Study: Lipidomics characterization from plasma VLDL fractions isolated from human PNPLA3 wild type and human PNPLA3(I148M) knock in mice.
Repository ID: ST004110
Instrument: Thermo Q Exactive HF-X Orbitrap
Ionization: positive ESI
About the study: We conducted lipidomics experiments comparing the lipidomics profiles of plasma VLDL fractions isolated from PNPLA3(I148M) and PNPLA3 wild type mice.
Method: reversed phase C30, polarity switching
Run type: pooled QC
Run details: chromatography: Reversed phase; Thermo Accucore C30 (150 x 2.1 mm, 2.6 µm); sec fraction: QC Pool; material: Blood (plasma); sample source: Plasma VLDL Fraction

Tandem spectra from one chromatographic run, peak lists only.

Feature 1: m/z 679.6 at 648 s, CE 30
{"moz": [55.7,61.0,65.9,76.6,108.2,121.1,157.7,301.5,301.5,556.5],
 "rel": [49,52,49,53,53,51,49,100,56,56]}

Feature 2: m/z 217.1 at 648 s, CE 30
{"moz": [60.5,62.9,65.5,92.9,97.4,101.0,102.1,133.3,182.2,184.5],
 "rel": [85,84,74,91,87,73,100,81,83,74]}

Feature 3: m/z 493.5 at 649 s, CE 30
{"moz": [62.9,63.4,68.1,68.1,77.2,102.1,225.4,225.4,304.6,327.2],
 "rel": [57,51,60,62,54,70,62,100,51,56]}

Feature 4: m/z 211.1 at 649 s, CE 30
{"moz": [61.2,65.4,65.4,65.4,69.3,71.0,92.4,105.3,143.6,158.1],
 "rel": [91,100,86,94,88,94,86,85,91,96]}

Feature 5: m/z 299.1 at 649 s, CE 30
{"moz": [52.8,59.3,73.3,114.3,124.4,148.2,168.1,185.8,225.5,277.6],
 "rel": [41,40,43,42,44,45,52,45,100,44]}

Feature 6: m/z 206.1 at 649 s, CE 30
{"moz": [53.8,58.7,64.8,66.2,78.5,88.8,119.6,129.1,159.3,159.9],
 "rel": [90,81,81,84,97,87,100,88,87,91]}

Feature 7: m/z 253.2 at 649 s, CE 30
{"moz": [68.2,105.8,125.3,137.8,152.7,219.4,222.6,222.6,227.7,238.9],
 "rel": [52,51,56,51,57,51,92,100,56,52]}

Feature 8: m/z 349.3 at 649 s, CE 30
{"moz": [110.4,145.3,146.5,147.5,221.8,229.2,252.1,259.0,299.0,301.5],
 "rel": [18,19,17,17,100,17,18,19,17,47]}

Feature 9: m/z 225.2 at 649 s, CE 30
{"moz": [68.0,68.1,74.0,77.2,81.3,83.6,117.5,145.3,146.2,225.1],
 "rel": [75,100,85,94,85,75,86,78,78,87]}

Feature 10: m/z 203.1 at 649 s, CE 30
{"moz": [61.4,62.8,65.3,66.0,71.0,82.3,83.1,86.8,104.0,193.1],
 "rel": [92,100,82,95,90,94,91,86,90,86]}

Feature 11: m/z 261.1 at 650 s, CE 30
{"moz": [65.2,65.4,68.5,93.5,108.1,129.8,139.7,225.6,225.6,241.0],
 "rel": [61,48,47,56,48,66,47,100,61,47]}

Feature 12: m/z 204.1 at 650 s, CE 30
{"moz": [60.4,62.8,62.8,102.1,138.4,155.0,155.2,159.2,174.5,178.9],
 "rel": [86,85,85,87,88,87,100,84,85,88]}

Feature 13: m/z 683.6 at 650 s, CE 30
{"moz": [90.7,92.6,105.8,126.9,179.1,182.3,206.7,301.5,381.6,514.5],
 "rel": [57,51,51,51,55,54,53,100,52,55]}

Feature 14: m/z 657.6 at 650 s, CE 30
{"moz": [53.7,62.9,65.5,71.1,77.3,87.2,222.4,263.4,342.7,346.7],
 "rel": [37,38,39,37,38,39,100,35,38,39]}

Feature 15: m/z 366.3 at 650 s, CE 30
{"moz": [65.4,66.2,68.1,115.3,118.0,123.0,174.6,223.6,242.3,305.1],
 "rel": [32,25,35,30,30,26,27,100,28,27]}

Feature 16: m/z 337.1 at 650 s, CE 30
{"moz": [58.6,60.4,65.4,71.0,74.0,151.3,206.0,222.0,301.5,306.7],
 "rel": [17,24,18,17,18,18,21,100,28,17]}

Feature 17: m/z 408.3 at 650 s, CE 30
{"moz": [77.9,122.9,168.9,211.1,222.0,298.2,301.5,336.5,338.4,359.0],
 "rel": [21,21,19,21,100,22,30,19,22,20]}

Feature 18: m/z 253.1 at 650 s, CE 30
{"moz": [66.1,67.9,67.9,73.8,84.0,104.0,125.8,174.7,221.7,232.5],
 "rel": [23,25,27,24,24,24,23,23,100,23]}

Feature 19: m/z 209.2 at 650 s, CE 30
{"moz": [51.9,55.9,68.7,73.6,76.9,90.5,119.6],
 "rel": [90,88,100,90,98,89,95]}

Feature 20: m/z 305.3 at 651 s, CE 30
{"moz": [70.7,76.9,77.0,84.1,100.9,103.8,154.4,221.7,222.4,301.5],
 "rel": [24,24,31,22,21,23,21,23,100,37]}

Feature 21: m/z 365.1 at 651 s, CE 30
{"moz": [52.0,52.8,63.2,63.3,71.4,135.2,210.2,222.4,301.5,318.4],
 "rel": [26,25,27,25,26,25,26,100,33,26]}

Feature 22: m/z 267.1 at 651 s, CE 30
{"moz": [56.3,63.0,69.9,88.6,103.9,107.7,126.9,221.4,221.4,241.1],
 "rel": [28,30,35,29,31,29,28,100,95,30]}

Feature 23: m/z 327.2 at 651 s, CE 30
{"moz": [60.3,68.0,73.9,127.6,131.0,152.9,179.0,201.4,209.4,225.5],
 "rel": [49,57,49,48,46,48,46,47,47,100]}

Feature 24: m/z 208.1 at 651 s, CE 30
{"moz": [53.7,62.7,62.9,68.1,85.5,95.8,120.5,121.0,127.4,173.9],
 "rel": [88,87,93,88,87,92,93,92,85,100]}

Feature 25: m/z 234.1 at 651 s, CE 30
{"moz": [58.7,65.9,68.7,84.4,84.9,100.7,116.4,138.9,215.5,224.7],
 "rel": [67,80,77,82,69,75,69,79,69,100]}

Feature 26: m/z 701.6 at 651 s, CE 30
{"moz": [65.5,102.1,140.0,198.6,222.7,222.7,301.5,454.1,655.7,677.5],
 "rel": [39,42,38,39,67,100,69,39,43,37]}

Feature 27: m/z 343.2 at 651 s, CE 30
{"moz": [60.3,63.0,63.0,63.0,88.6,100.2,163.0,198.1,221.1,301.5],
 "rel": [15,13,13,13,12,12,13,12,100,29]}

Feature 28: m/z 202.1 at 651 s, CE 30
{"moz": [62.8,65.4,68.1,77.2,95.2,111.9,129.4,136.3,146.7,161.9],
 "rel": [94,85,91,100,83,85,83,88,82,85]}

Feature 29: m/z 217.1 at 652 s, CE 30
{"moz": [61.1,68.6,68.7,69.1,81.4,86.1,160.2,186.0,187.8,211.0],
 "rel": [92,100,89,86,88,84,81,82,83,83]}

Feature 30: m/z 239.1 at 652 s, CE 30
{"moz": [60.2,62.9,62.9,62.9,68.1,71.1,104.2,117.9,122.7,123.8],
 "rel": [91,99,90,100,92,91,85,87,85,87]}

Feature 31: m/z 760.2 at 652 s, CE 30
{"moz": [56.0,57.5,77.3,92.5,145.1,225.3,309.3,408.8,499.6,685.1],
 "rel": [58,55,76,54,55,100,72,58,61,70]}

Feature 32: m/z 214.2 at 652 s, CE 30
{"moz": [63.0,65.5,66.9,68.2,71.0,77.4,91.5,120.4,141.7,143.3],
 "rel": [100,68,78,82,71,74,69,70,75,77]}

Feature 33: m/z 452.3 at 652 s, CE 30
{"moz": [56.6,60.0,66.0,68.8,75.2,161.2,221.6,221.6,242.4,301.5],
 "rel": [19,19,21,22,20,23,100,21,19,22]}

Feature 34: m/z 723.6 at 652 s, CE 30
{"moz": [62.9,62.9,65.5,88.5,115.4,224.6,224.6,245.5,468.5,588.9],
 "rel": [56,52,52,54,60,91,100,50,53,51]}

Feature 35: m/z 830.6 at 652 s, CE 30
{"moz": [68.2,68.2,74.1,91.1,221.1,301.5,397.4,661.3,701.8,705.3],
 "rel": [16,16,16,16,100,35,18,19,17,17]}

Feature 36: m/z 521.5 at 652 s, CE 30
{"moz": [58.6,62.7,65.3,106.8,143.7,184.9,223.8,298.0,301.5,417.4],
 "rel": [41,36,39,40,35,43,100,38,39,36]}

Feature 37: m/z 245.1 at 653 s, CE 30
{"moz": [62.9,63.0,65.5,71.1,72.7,84.2,137.1,139.9,224.8,224.8],
 "rel": [68,76,67,65,65,65,62,71,100,74]}

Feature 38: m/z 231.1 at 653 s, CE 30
{"moz": [62.9,65.4,65.5,68.0,68.1,71.0,73.8,74.1,105.7,223.9],
 "rel": [51,48,38,37,43,44,40,36,36,100]}

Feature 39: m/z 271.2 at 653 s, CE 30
{"moz": [52.1,68.0,70.8,70.8,70.9,143.8,196.5,224.9,224.9,271.3],
 "rel": [43,66,53,50,50,48,48,100,51,44]}

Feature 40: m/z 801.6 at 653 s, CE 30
{"moz": [59.1,103.1,122.9,140.0,165.2,233.0,301.5,330.9,630.0,755.2],
 "rel": [29,32,28,31,34,32,100,31,42,39]}

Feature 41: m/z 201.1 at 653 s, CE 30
{"moz": [60.5,62.9,68.2,75.1,84.6,86.6,122.8,173.3,184.9,197.7],
 "rel": [88,100,98,100,92,96,84,88,95,99]}

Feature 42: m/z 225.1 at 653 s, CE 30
{"moz": [54.3,62.8,65.3,70.9,77.2,102.1,119.3,145.4,213.6,225.4],
 "rel": [45,45,41,42,47,48,47,37,40,100]}

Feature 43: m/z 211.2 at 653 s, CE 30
{"moz": [58.4,65.2,65.4,68.0,68.1,92.6,111.0,122.3,130.8,146.7],
 "rel": [86,100,84,96,80,89,80,78,86,80]}

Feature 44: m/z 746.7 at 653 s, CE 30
{"moz": [64.8,71.7,88.2,102.2,225.1,273.4,301.5,301.5,301.9,411.1],
 "rel": [68,65,60,64,70,62,100,84,59,61]}

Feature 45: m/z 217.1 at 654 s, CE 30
{"moz": [51.5,62.9,63.7,65.5,68.2,93.8,153.4,164.5,177.1,202.4],
 "rel": [82,100,96,93,100,78,82,85,98,90]}

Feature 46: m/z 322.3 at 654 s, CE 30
{"moz": [52.5,56.6,77.2,107.8,157.2,183.4,222.6,228.8,301.5,308.7],
 "rel": [23,23,25,24,31,29,100,23,32,26]}

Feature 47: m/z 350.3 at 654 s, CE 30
{"moz": [51.8,65.5,68.8,78.1,109.1,117.0,168.2,221.9,224.3,301.5],
 "rel": [19,18,18,17,18,19,16,100,21,36]}

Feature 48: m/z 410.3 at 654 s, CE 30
{"moz": [65.3,84.4,164.1,194.3,201.8,301.5,312.9,362.3,388.2,408.5],
 "rel": [46,39,35,37,33,100,34,43,35,39]}

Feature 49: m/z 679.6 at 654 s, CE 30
{"moz": [61.9,93.3,111.0,122.8,133.7,199.8,219.7,271.4,301.5,623.1],
 "rel": [46,53,53,49,52,52,66,49,100,61]}

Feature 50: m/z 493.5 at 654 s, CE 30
{"moz": [65.5,66.4,77.3,131.0,206.4,213.4,221.1,271.6,301.5,487.1],
 "rel": [15,15,17,15,16,16,100,15,29,19]}

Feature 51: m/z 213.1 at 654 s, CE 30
{"moz": [63.4,63.4,65.3,68.7,74.2,77.1,89.1,95.1,124.6,176.2],
 "rel": [100,95,81,91,83,92,81,88,85,82]}

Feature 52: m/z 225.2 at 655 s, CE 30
{"moz": [52.1,61.0,63.0,65.5,65.5,68.3,74.2,129.0,136.0,222.1],
 "rel": [21,22,24,23,21,22,25,22,23,100]}

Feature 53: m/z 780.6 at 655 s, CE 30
{"moz": [62.9,62.9,74.1,102.1,105.2,177.1,222.6,227.0,374.9,418.2],
 "rel": [34,27,29,26,25,25,100,27,25,27]}

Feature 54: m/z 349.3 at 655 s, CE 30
{"moz": [55.8,62.7,65.3,68.0,102.2,122.0,145.0,211.5,224.2,224.3],
 "rel": [51,44,42,47,46,42,44,43,100,71]}

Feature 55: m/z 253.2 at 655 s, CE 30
{"moz": [51.7,58.9,63.5,66.0,66.9,85.6,119.1,134.9,211.3,224.2],
 "rel": [38,39,39,37,38,39,39,37,39,100]}

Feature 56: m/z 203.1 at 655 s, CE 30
{"moz": [62.9,68.1,71.0,77.3,102.1,104.5,125.3,168.1,182.1,190.2],
 "rel": [99,81,74,73,85,74,100,95,74,76]}

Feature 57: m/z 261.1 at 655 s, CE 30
{"moz": [54.2,65.4,68.0,68.1,72.1,92.9,115.3,120.4,133.6,244.9],
 "rel": [73,94,75,100,79,76,73,75,73,76]}

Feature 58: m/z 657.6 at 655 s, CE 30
{"moz": [65.4,68.1,70.8,99.3,111.7,153.3,225.6,228.8,269.0,605.3],
 "rel": [63,52,57,48,48,51,100,48,47,49]}

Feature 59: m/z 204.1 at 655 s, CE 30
{"moz": [54.8,65.2,65.3,67.9,70.9,77.2,80.5,146.7,151.0,174.6],
 "rel": [74,100,87,81,79,79,90,80,75,86]}

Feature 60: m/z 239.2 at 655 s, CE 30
{"moz": [52.0,61.0,63.4,63.5,65.9,71.6,152.4,167.7,224.6,224.6],
 "rel": [61,66,70,56,57,62,55,59,97,100]}

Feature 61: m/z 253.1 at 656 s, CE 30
{"moz": [59.4,62.9,68.2,102.1,112.2,114.1,118.3,183.7,191.7,222.4],
 "rel": [26,29,32,30,32,29,30,26,29,100]}

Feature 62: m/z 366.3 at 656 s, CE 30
{"moz": [68.1,68.1,74.2,81.0,81.0,93.9,134.0,170.8,222.8,256.4],
 "rel": [27,28,29,34,30,28,27,29,100,29]}

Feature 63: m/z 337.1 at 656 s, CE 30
{"moz": [58.2,65.5,77.2,88.5,117.6,131.3,145.4,223.6,223.6,223.9],
 "rel": [23,27,24,24,26,29,29,32,100,25]}

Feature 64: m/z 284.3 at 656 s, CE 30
{"moz": [62.7,65.4,77.1,77.2,80.7,88.9,138.2,201.4,216.1,242.9],
 "rel": [84,71,100,71,79,68,70,75,76,77]}

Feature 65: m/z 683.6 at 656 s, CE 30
{"moz": [60.4,71.8,76.7,114.1,294.4,301.5,311.1,311.5,320.5,426.3],
 "rel": [48,48,47,46,46,100,61,48,50,52]}

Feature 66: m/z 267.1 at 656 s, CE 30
{"moz": [63.1,67.0,68.1,77.5,79.4,80.8,187.9,221.7,221.7,238.0],
 "rel": [21,22,26,22,23,21,21,33,100,26]}

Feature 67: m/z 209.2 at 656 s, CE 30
{"moz": [62.8,62.8,67.7,77.2,77.2,87.6,108.4,131.2,175.1,191.5],
 "rel": [95,89,97,91,84,83,84,83,100,100]}

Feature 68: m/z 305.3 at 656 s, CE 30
{"moz": [62.9,65.3,65.4,65.9,78.9,107.0,107.1,216.1,222.4,301.5],
 "rel": [20,19,24,18,20,18,20,24,100,30]}

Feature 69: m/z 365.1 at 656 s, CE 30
{"moz": [59.7,68.7,74.6,74.7,136.9,162.5,222.4,222.4,231.8,301.5],
 "rel": [63,50,49,56,52,50,100,84,50,76]}

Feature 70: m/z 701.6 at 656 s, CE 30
{"moz": [54.3,56.9,60.4,62.9,206.0,222.9,222.9,278.9,300.6,591.4],
 "rel": [34,33,35,38,37,56,100,32,35,35]}

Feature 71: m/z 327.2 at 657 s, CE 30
{"moz": [68.1,77.3,86.7,96.5,125.5,156.8,221.4,301.5,321.1,322.8],
 "rel": [17,21,16,17,17,17,100,27,16,16]}

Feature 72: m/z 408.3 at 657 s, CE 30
{"moz": [62.8,64.1,68.1,73.8,77.2,168.6,225.4,234.7,289.8,376.5],
 "rel": [43,42,42,43,46,43,100,44,48,44]}

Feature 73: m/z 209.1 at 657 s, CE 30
{"moz": [52.3,58.8,60.9,62.4,78.8,93.2,102.1,114.4,125.6,172.0],
 "rel": [86,85,94,90,100,88,86,86,87,96]}

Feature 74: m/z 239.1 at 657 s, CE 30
{"moz": [59.5,65.5,65.6,73.5,107.8,138.9,160.8,192.4,198.8,221.1],
 "rel": [15,16,14,14,15,16,17,16,15,100]}

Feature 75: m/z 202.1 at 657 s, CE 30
{"moz": [51.6,52.0,52.7,53.0,55.9,61.2,62.9,65.4,84.5,92.1],
 "rel": [80,80,97,83,88,97,98,88,94,100]}

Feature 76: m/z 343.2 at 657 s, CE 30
{"moz": [58.0,60.4,65.3,66.1,66.2,111.7,149.8,181.3,225.2,239.0],
 "rel": [37,42,38,36,37,41,40,36,100,40]}

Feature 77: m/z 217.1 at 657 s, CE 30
{"moz": [55.2,56.6,65.9,66.0,68.1,74.6,127.1,155.8,171.6,173.2],
 "rel": [82,88,82,85,89,82,82,83,100,88]}

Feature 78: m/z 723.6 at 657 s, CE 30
{"moz": [55.8,68.1,70.9,71.0,74.3,77.3,148.1,225.3,225.3,268.9],
 "rel": [69,69,67,67,65,71,67,100,80,78]}

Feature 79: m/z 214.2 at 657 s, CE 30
{"moz": [71.2,74.0,77.5,81.0,102.8,110.5,115.3,144.9,167.8,183.0],
 "rel": [83,91,83,84,84,93,100,98,83,91]}

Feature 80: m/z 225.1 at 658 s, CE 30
{"moz": [64.4,65.4,66.9,74.1,80.9,88.4,101.1,119.7,148.5,168.3],
 "rel": [89,81,94,84,92,85,94,100,90,88]}

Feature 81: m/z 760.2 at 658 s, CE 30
{"moz": [60.9,63.4,71.5,85.1,102.1,301.5,356.0,418.8,582.2,729.8],
 "rel": [40,36,33,39,33,100,35,35,33,38]}

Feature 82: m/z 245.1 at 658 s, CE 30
{"moz": [54.3,57.9,61.1,68.2,79.8,84.2,88.6,106.4,126.2,172.7],
 "rel": [71,84,77,81,77,85,84,100,78,94]}

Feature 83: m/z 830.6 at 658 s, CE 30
{"moz": [65.6,68.3,71.1,77.6,111.6,221.1,221.2,301.5,524.9,674.8],
 "rel": [20,19,18,18,18,100,37,27,18,19]}

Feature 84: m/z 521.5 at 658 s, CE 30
{"moz": [62.8,65.4,65.4,65.4,74.0,102.1,223.8,236.1,272.2,393.6],
 "rel": [47,46,50,48,48,52,100,45,44,52]}

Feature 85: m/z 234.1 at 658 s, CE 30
{"moz": [58.1,63.4,66.0,68.7,81.1,114.3,161.0,191.0,195.6,224.7],
 "rel": [77,62,55,53,61,55,68,55,55,100]}

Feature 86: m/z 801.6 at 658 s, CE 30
{"moz": [62.9,65.5,68.1,102.1,103.7,108.4,116.0,143.2,225.7,434.7],
 "rel": [39,43,45,44,40,43,48,40,100,41]}

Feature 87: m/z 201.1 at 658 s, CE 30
{"moz": [54.3,58.3,58.5,65.4,65.6,68.1,73.9,77.1,95.6,136.1],
 "rel": [100,76,77,81,80,77,87,77,77,80]}

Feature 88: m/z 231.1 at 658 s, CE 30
{"moz": [62.8,65.4,65.7,68.1,88.5,100.9,116.5,128.6,223.9,223.9],
 "rel": [49,45,43,44,55,50,52,44,100,90]}

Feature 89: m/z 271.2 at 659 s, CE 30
{"moz": [54.0,54.6,62.2,65.3,88.2,116.2,148.5,166.0,224.9,247.2],
 "rel": [45,40,42,50,43,41,44,40,100,42]}

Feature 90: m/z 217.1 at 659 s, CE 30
{"moz": [68.1,68.1,74.0,77.3,82.7,83.0,84.7,88.5,138.2,161.3],
 "rel": [92,80,83,100,79,79,80,81,82,89]}

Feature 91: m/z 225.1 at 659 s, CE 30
{"moz": [60.4,60.4,65.4,77.2,99.1,99.1,107.6,181.2,225.4,225.4],
 "rel": [72,72,75,71,76,80,72,76,100,88]}

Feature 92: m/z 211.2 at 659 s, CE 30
{"moz": [62.8,62.9,65.3,73.8,80.5,94.9,99.2,102.1,129.0,135.7],
 "rel": [81,85,75,100,72,75,77,78,73,73]}

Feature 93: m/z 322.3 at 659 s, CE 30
{"moz": [51.4,64.3,68.2,95.4,99.6,102.1,162.4,168.1,222.6,303.5],
 "rel": [29,29,30,29,28,37,30,33,100,28]}

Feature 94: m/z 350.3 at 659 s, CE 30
{"moz": [63.0,73.8,74.0,127.3,131.1,170.4,213.2,222.0,267.0,301.5],
 "rel": [19,21,25,19,21,20,19,100,19,40]}

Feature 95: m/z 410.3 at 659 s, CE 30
{"moz": [57.6,59.8,64.6,65.2,65.4,138.0,148.2,163.8,165.0,301.5],
 "rel": [34,36,33,33,40,37,40,36,33,100]}

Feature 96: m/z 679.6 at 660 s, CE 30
{"moz": [65.8,70.5,173.6,209.4,260.4,288.3,301.5,303.5,354.2,479.0],
 "rel": [42,39,41,45,46,39,100,39,40,39]}

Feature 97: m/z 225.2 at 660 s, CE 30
{"moz": [68.2,68.3,71.1,74.2,88.7,102.5,160.1,180.2,221.1,221.1],
 "rel": [35,30,31,31,27,34,29,30,89,100]}

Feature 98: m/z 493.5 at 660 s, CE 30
{"moz": [71.0,77.2,92.7,99.3,128.3,152.5,198.2,221.6,301.5,408.8],
 "rel": [18,17,18,17,17,16,18,100,37,18]}

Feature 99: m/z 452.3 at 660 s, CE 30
{"moz": [53.7,60.4,68.0,76.4,77.3,80.8,106.7,131.7,301.5,301.5],
 "rel": [47,47,50,44,43,48,45,44,84,100]}

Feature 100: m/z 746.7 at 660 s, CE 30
{"moz": [56.5,61.9,93.3,146.0,175.2,191.9,301.5,307.8,365.6,569.5],
 "rel": [39,41,41,43,44,46,100,43,46,42]}
